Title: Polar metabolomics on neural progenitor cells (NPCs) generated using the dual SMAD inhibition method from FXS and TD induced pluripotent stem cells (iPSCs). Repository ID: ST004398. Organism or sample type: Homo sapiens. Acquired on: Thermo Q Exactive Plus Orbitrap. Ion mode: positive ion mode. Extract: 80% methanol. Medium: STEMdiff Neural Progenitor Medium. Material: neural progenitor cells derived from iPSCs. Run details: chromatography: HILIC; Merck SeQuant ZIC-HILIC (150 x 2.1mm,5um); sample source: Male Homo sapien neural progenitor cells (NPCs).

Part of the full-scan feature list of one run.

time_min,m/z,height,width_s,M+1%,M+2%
0.67,178.098,5.0e4,12,-,-
0.67,166.123,4.5e4,45,-,-
0.67,257.150,4.4e4,17,-,-
0.67,235.180,3.6e4,12,-,-
0.70,176.093,5.6e4,101,-,-
0.72,150.027,5.8e4,95,-,-
0.72,419.315,4.7e4,20,-,-
0.72,211.133,4.0e4,6,-,-
0.72,193.142,3.9e4,27,-,-
0.75,96.081,5.1e4,27,-,-
0.75,286.958,4.6e4,12,-,-
0.75,272.222,4.1e4,32,-,-
0.75,321.264,4.1e4,7,-,-
0.75,252.159,3.9e4,12,-,-
0.75,425.214,3.8e4,23,-,-
0.75,424.363,3.8e4,9,-,-
0.77,394.353,4.2e4,65,-,-
0.77,329.159,3.6e4,23,-,-
0.80,130.164,7.8e4,36,-,-
0.80,182.118,4.0e4,12,-,-
0.82,316.188,4.7e4,17,-,-
0.82,208.133,4.3e4,14,-,-
0.82,322.910,4.2e4,13,-,-
0.82,207.138,4.1e4,14,-,-
0.84,219.186,4.1e4,17,-,-
0.84,115.095,3.7e4,23,-,-
0.87,149.074,4.1e5,25,-,-
0.87,157.170,3.3e5,38,-,-
0.87,136.087,3.1e5,88,-,-
0.87,197.165,3.0e5,46,-,-
0.87,129.139,2.0e5,38,-,-
0.87,143.118,1.7e5,45,-,-
0.87,236.028,1.6e5,10,-,-
0.87,138.103,1.6e5,26,-,-
0.87,185.128,1.5e5,56,-,-
0.87,120.102,1.5e5,9,-,-
0.87,166.098,1.2e5,62,-,-
0.87,187.144,1.1e5,64,-,-
0.87,177.106,1.0e5,20,-,-
0.87,243.120,9.0e4,58,-,-
0.87,105.111,8.9e4,16,-,-
0.87,177.077,8.8e4,94,-,-
0.87,163.087,8.1e4,75,-,-
0.87,171.157,8.1e4,33,-,-
0.87,177.113,8.0e4,74,-,-
0.87,161.071,7.9e4,33,-,-
0.87,96.056,7.8e4,102,-,-
0.87,193.109,7.3e4,48,-,-
0.87,130.154,7.2e4,40,-,-
0.87,266.140,7.1e4,32,-,-
0.87,140.126,7.0e4,17,-,-
0.87,273.167,6.9e4,12,-,-
0.87,162.091,6.9e4,68,-,-
0.87,130.163,6.9e4,36,-,-
0.87,96.064,6.9e4,49,-,-
0.87,168.113,6.6e4,69,-,-
0.87,277.105,6.5e4,26,-,-
0.87,178.109,6.5e4,14,-,-
0.87,206.118,6.3e4,90,-,-
0.87,138.091,6.1e4,69,-,-
0.87,245.165,6.1e4,29,-,-
0.87,178.097,6.0e4,23,-,-
0.87,119.061,5.9e4,68,-,-
0.87,173.156,5.9e4,9,-,-
0.87,195.149,5.9e4,14,-,-
0.87,111.067,5.8e4,75,-,-
0.87,176.020,5.7e4,38,-,-
0.87,305.157,5.5e4,17,-,-
0.87,168.102,5.1e4,58,-,-
0.87,176.082,4.8e4,7,-,-
0.87,211.144,4.7e4,14,-,-
0.87,209.128,4.5e4,14,-,-
0.87,135.081,4.5e4,58,-,-
0.87,182.093,4.5e4,35,-,-
0.87,337.146,4.4e4,22,-,-
0.87,219.195,4.2e4,14,-,-
0.87,84.064,4.1e4,14,-,-
0.87,132.166,4.1e4,7,-,-
0.89,183.113,5.9e4,88,-,-
0.92,162.066,5.5e4,22,-,-
0.92,154.061,5.2e4,22,-,-
0.92,140.034,5.1e4,12,-,-
0.99,278.202,4.5e4,48,-,-
0.99,242.130,4.2e4,9,-,-
0.99,400.887,3.9e4,27,-,-
1.01,101.035,4.9e4,78,-,-
1.01,81.070,3.6e4,12,-,-
1.06,244.933,4.3e4,48,-,-
1.06,286.958,4.0e4,23,-,-
1.06,99.067,3.4e4,10,-,-
1.06,262.144,3.4e4,9,-,-
1.08,201.123,6.0e4,98,-,-
1.08,125.090,5.7e4,9,-,-
1.08,277.180,5.2e4,58,-,-
1.08,116.144,4.0e4,10,-,-
1.08,178.109,3.8e4,19,-,-
1.11,142.061,4.8e4,49,-,-
1.11,164.115,4.6e4,53,-,-
1.13,171.143,6.0e4,12,-,-
1.13,404.236,5.6e4,58,-,-
1.13,256.169,5.6e4,7,-,-
1.13,179.118,5.4e4,12,-,-
1.13,352.182,5.3e4,19,-,-
1.13,257.150,5.0e4,29,-,-
1.13,185.115,4.9e4,14,-,-
1.13,149.107,4.2e4,9,-,-
1.13,213.123,4.2e4,17,-,-
1.13,174.149,4.1e4,25,-,-
1.13,267.159,3.9e4,10,-,-
1.13,211.144,3.7e4,9,-,-
1.16,218.154,5.0e4,42,-,-
1.16,170.092,4.6e4,69,-,-
1.16,517.429,4.1e4,12,-,-
1.20,168.946,3.3e4,19,-,-
1.20,329.159,3.3e4,13,-,-
1.20,236.060,3.1e4,19,-,-
1.23,148.097,4.8e4,88,-,-
1.23,468.389,3.6e4,6,-,-
1.28,166.123,4.6e4,29,-,-
1.28,252.159,4.1e4,13,-,-
1.28,168.123,3.4e4,9,-,-
1.30,105.070,5.7e4,35,-,-
1.30,140.071,4.0e4,13,-,-
1.30,262.144,3.9e4,35,-,-
1.30,195.138,3.8e4,9,-,-
1.32,275.175,5.6e4,55,-,-
1.32,400.167,4.4e4,29,-,-
1.35,153.091,4.7e4,17,-,-
1.35,190.126,4.3e4,27,-,-
1.37,206.154,8.2e4,33,-,-
1.37,171.157,8.0e4,25,-,-
1.37,272.269,6.8e4,32,-,-
1.37,147.092,5.7e4,26,-,-
1.37,103.087,5.2e4,64,-,-
1.37,236.164,5.1e4,16,-,-
1.37,223.154,4.8e4,19,-,-
1.37,140.107,4.8e4,23,-,-
1.37,161.071,4.7e4,20,-,-
1.37,215.175,4.7e4,7,-,-
1.37,162.091,4.4e4,25,-,-
1.37,197.154,4.4e4,30,-,-
1.37,108.064,4.3e4,17,-,-
1.37,316.188,4.0e4,29,-,-
1.37,210.149,3.8e4,12,-,-
1.37,99.067,3.5e4,19,-,-
1.37,188.129,3.4e4,17,-,-
1.40,223.173,5.0e4,36,-,-
1.40,169.097,4.9e4,30,-,-
1.40,187.098,4.5e4,9,-,-
1.40,185.154,4.1e4,53,-,-
1.47,218.154,4.5e4,19,-,-
1.47,253.191,4.0e4,10,-,-
1.49,123.051,3.1e4,19,-,-
1.49,142.098,3.0e4,13,-,-
1.52,400.887,3.9e4,13,-,-
1.52,81.070,3.6e4,17,-,-
1.54,242.130,4.2e4,9,-,-
1.54,182.118,4.0e4,19,-,-
1.54,174.112,4.0e4,16,-,-
1.54,290.075,3.9e4,6,-,-
1.54,440.358,3.8e4,13,-,-
1.54,212.085,3.4e4,10,-,-
1.57,145.097,1.2e5,107,-,-
1.57,199.217,4.9e4,19,-,-
1.57,223.173,4.8e4,16,-,-
1.57,141.077,4.7e4,29,-,-
1.57,267.159,4.7e4,26,-,-
1.57,115.051,4.4e4,23,-,-
1.57,160.901,4.4e4,13,-,-
1.57,154.123,3.5e4,16,-,-
1.57,288.253,3.5e4,19,-,-
1.57,209.128,3.0e4,10,-,-
1.59,93.041,5.2e4,95,-,-
1.59,186.149,5.0e4,17,-,-
1.59,322.910,4.9e4,33,-,-
1.59,329.159,4.2e4,17,-,-
1.59,244.098,4.2e4,22,-,-
1.59,140.071,4.1e4,14,-,-
1.59,198.124,3.3e4,14,-,-
1.59,297.242,3.0e4,10,-,-
1.61,234.918,4.8e4,9,-,-
1.61,186.113,4.0e4,58,-,-
1.61,284.961,3.9e4,9,-,-
1.61,214.180,3.4e4,9,-,-
1.61,212.033,3.1e4,13,-,-
1.64,425.214,4.6e4,19,-,-
1.64,115.095,4.1e4,20,-,-
1.64,389.345,3.3e4,13,-,-
1.64,201.160,3.2e4,14,-,-
1.66,139.018,5.3e4,88,-,-
1.66,99.075,4.4e4,12,-,-
1.66,286.958,4.0e4,19,-,-
1.71,153.091,4.2e4,7,-,-
1.73,182.190,3.6e5,43,-,-
1.73,138.091,4.2e4,19,-,-
1.76,211.144,3.9e4,10,-,-
1.76,216.123,3.2e4,7,-,-
1.81,792.576,3.4e5,7,43,-
1.81,797.530,2.0e5,6,50,-
1.81,85.040,5.8e4,102,-,-
1.83,222.116,5.5e5,11,19,-
1.83,337.274,2.6e5,7,-,-
1.83,365.305,2.0e5,7,-,-
1.83,775.548,1.8e5,7,51,-
1.83,311.258,1.7e5,9,-,-
1.83,363.289,1.4e5,6,-,-
1.83,532.355,1.2e5,9,-,-
1.83,784.516,1.1e5,7,-,-
1.83,749.531,1.0e5,7,-,-
1.83,769.508,8.3e4,7,85,-
1.83,212.106,7.3e4,9,-,-
1.83,141.139,5.7e4,16,-,-
1.85,762.529,6.6e5,9,50,-
1.85,814.559,5.8e5,9,44,-
1.85,812.543,5.3e5,9,51,-
1.85,603.535,5.2e5,9,41,-
1.85,840.575,4.6e5,9,54,-
1.85,906.604,4.4e5,9,53,-
1.85,902.575,3.9e5,9,44,-
1.85,504.324,3.4e5,9,28,-
1.85,816.574,2.7e5,9,46,-
1.85,887.563,2.6e5,9,56,-
1.85,838.559,2.4e5,7,53,-
1.85,842.588,2.4e5,9,-,-
1.85,575.504,2.3e5,9,-,-
1.85,601.519,2.1e5,9,-,-
1.85,786.526,2.0e5,17,-,-
1.85,810.528,1.8e5,10,-,-
1.85,885.549,1.6e5,7,-,-
1.85,605.551,1.4e5,7,-,-
1.85,880.590,1.3e5,6,55,-
1.85,754.836,8.7e4,6,-,-
1.88,680.481,4.3e5,10,45,-
1.88,431.389,4.2e5,7,35,-
1.88,165.091,3.9e5,7,-,-
1.88,538.520,3.6e5,9,32,-
1.88,760.512,3.0e5,17,48,-
1.88,674.808,2.2e5,10,-,-
1.88,219.174,1.9e5,7,-,-
1.88,889.578,1.9e5,6,-,-
1.88,429.373,1.8e5,9,-,-
1.88,430.380,1.6e5,11,-,-
1.88,801.553,1.5e5,7,-,-
1.88,804.575,1.5e5,9,96,-
1.88,599.504,1.1e5,6,-,-
1.88,214.099,6.1e4,40,-,-
1.90,473.399,3.9e5,9,-,-
1.90,726.542,3.6e5,14,-,-
1.90,892.628,2.8e5,11,110,-
1.90,794.569,2.6e5,11,43,-
1.90,870.614,2.6e5,9,85,-
1.90,718.834,2.6e5,10,-,-
1.90,778.575,2.6e5,13,53,-
1.90,914.639,2.6e5,10,124,-
1.90,84.396,2.5e5,7,-,-
1.90,936.653,2.4e5,9,132,-
1.90,848.601,2.4e5,9,102,-
1.90,740.522,2.3e5,16,49,-
1.90,81.505,2.3e5,10,-,-
1.90,87.511,2.2e5,6,-,-
1.90,520.509,2.0e5,10,-,-
1.90,689.149,1.9e5,10,159,-
1.90,703.824,1.9e5,11,124,-
1.90,796.584,1.9e5,14,-,-
1.90,826.589,1.9e5,9,107,-
1.90,733.176,1.7e5,7,-,-
1.90,980.679,1.6e5,11,132,-
1.90,371.101,1.4e5,9,-,-
1.90,659.798,1.4e5,7,124,-
1.90,708.512,1.2e5,7,-,-
1.92,834.600,2.9e5,11,45,-
1.92,806.571,2.2e5,13,55,-
1.92,958.667,2.2e5,9,123,-
1.92,733.843,1.9e5,9,-,-
1.92,762.859,1.6e5,9,-,-
1.92,748.185,1.5e5,10,106,-
1.92,411.362,1.5e5,6,-,-
1.92,719.169,1.4e5,9,-,-
1.92,690.508,1.3e5,9,-,-
1.92,714.506,1.3e5,9,-,-
1.92,792.552,1.3e5,9,-,-
1.92,447.347,1.1e5,10,-,-
1.95,836.616,4.2e5,14,57,-
1.95,754.536,4.2e5,20,41,-
1.95,84.508,3.6e5,9,-,-
1.95,309.206,2.8e5,9,-,-
1.95,728.558,2.5e5,26,-,-
1.95,674.474,2.1e5,10,-,-
1.95,369.351,2.1e5,14,-,-
1.95,358.259,2.0e5,6,-,-
1.95,313.201,1.9e5,6,-,-
1.95,385.346,1.9e5,11,-,-
1.95,794.605,1.8e5,10,65,-
1.95,832.584,1.6e5,6,-,-
1.97,340.248,6.1e5,10,-,-
1.97,81.506,4.9e5,14,-,-
1.97,84.397,4.6e5,13,-,-
1.97,341.316,4.5e5,14,-,-
1.97,838.631,4.4e5,24,-,-
1.97,87.511,4.3e5,20,-,-
1.97,780.552,4.0e5,14,56,-
1.97,330.227,3.8e5,9,-,-
1.97,728.522,3.6e5,14,52,-
1.97,81.393,2.9e5,20,-,-
1.97,87.176,2.8e5,13,-,-
1.97,84.284,2.7e5,13,-,-
1.97,700.528,2.3e5,13,-,-
1.97,703.544,2.2e5,6,-,-
1.97,87.398,2.1e5,14,-,-
1.97,81.170,2.0e5,13,-,-
1.97,356.279,2.0e5,10,-,-
1.97,702.507,1.7e5,7,-,-
1.97,352.321,1.5e5,7,-,-
1.97,271.227,1.5e5,6,-,-
1.97,87.287,1.2e5,11,-,-
1.97,249.185,1.2e5,6,-,-
1.97,336.326,1.1e5,7,-,-
1.97,84.061,1.1e5,6,-,-
1.97,78.280,9.9e4,7,-,-
2.00,281.138,6.0e5,11,-,-
2.00,678.506,5.6e5,16,39,-
2.00,718.537,5.0e5,30,54,-
2.00,776.581,4.9e5,14,38,-
2.00,135.081,3.8e5,10,-,-
2.00,359.164,3.5e5,10,-,-
2.00,760.656,2.9e5,16,-,-
2.00,209.117,2.7e5,10,-,-
2.00,78.504,2.4e5,14,-,-
2.00,449.348,2.0e5,9,-,-
2.00,400.306,2.0e5,9,-,-
2.00,107.086,1.9e5,10,-,-
2.00,716.558,1.9e5,11,-,-
2.00,275.164,1.9e5,6,-,-
2.00,113.060,1.9e5,10,-,-
2.00,444.332,1.9e5,7,-,-
2.00,441.208,1.7e5,7,-,-
2.00,748.550,1.6e5,7,-,-
2.02,246.152,5.7e5,10,-,-
2.02,283.190,4.7e5,10,-,-
2.02,458.311,4.1e5,11,-,-
2.02,309.170,4.1e5,9,-,-
2.02,265.180,3.7e5,7,-,-
2.02,458.234,2.6e5,9,-,-
2.02,237.112,2.5e5,9,-,-
2.02,255.122,2.5e5,6,-,-
2.02,421.317,2.5e5,9,-,-
2.02,536.212,1.4e5,9,-,-
2.02,190.144,1.1e5,9,-,-
2.04,184.073,6.8e5,20,-,-
2.04,105.070,5.1e5,10,-,-
2.04,411.238,4.2e5,10,-,-
2.04,267.123,3.5e5,10,-,-
2.04,430.280,2.9e5,10,-,-
2.04,269.175,2.6e5,9,-,-
2.04,344.207,2.6e5,11,-,-
2.04,281.175,2.5e5,9,-,-
2.04,760.642,2.0e5,13,-,-
2.04,729.561,1.5e5,13,-,-
2.04,253.180,1.4e5,6,-,-
2.07,702.543,4.7e5,35,-,-
2.07,446.275,4.5e5,7,-,-
2.07,772.620,3.7e5,27,-,-
2.07,474.306,2.7e5,9,-,-
2.07,243.183,2.5e5,7,-,-
2.07,839.634,2.3e5,16,-,-
2.07,121.065,2.2e5,10,-,-
2.07,747.572,1.9e5,11,-,-
2.07,383.243,1.8e5,7,-,-
2.07,123.081,1.8e5,6,-,-
2.09,675.543,5.3e5,13,-,-
2.09,754.573,5.3e5,37,44,-
2.09,269.138,5.1e5,10,-,-
2.09,228.196,3.7e5,23,-,-
2.09,770.605,3.1e5,18,62,-
2.09,81.618,2.9e5,28,-,-
2.09,195.138,2.2e5,9,-,-
2.09,448.233,1.9e5,6,-,-
2.11,731.606,6.8e5,27,50,-
2.11,163.075,5.4e5,11,-,-
2.11,328.233,4.3e5,10,-,-
2.11,597.364,3.0e5,13,-,-
2.14,467.301,6.7e5,11,44,-
2.14,423.275,6.7e5,10,60,-
2.14,241.178,6.2e5,7,-,-
2.14,82.049,6.1e5,6,-,-
2.14,720.589,5.9e5,28,55,-
2.14,79.603,5.8e5,11,-,-
2.14,74.711,5.7e5,14,-,-
2.14,912.536,5.5e5,10,-,-
2.14,72.265,5.1e5,14,-,-
2.14,133.086,5.0e5,6,-,-
2.14,77.213,4.8e5,13,-,-
2.14,229.191,4.5e5,8,-,-
2.14,272.131,3.9e5,6,-,-
2.14,575.351,3.9e5,16,68,-
2.14,84.550,3.2e5,8,-,-
2.14,689.424,3.1e5,8,-,-
2.14,511.327,2.6e5,11,-,-
2.14,188.128,2.6e5,7,-,-
2.16,558.349,5.7e5,18,-,-
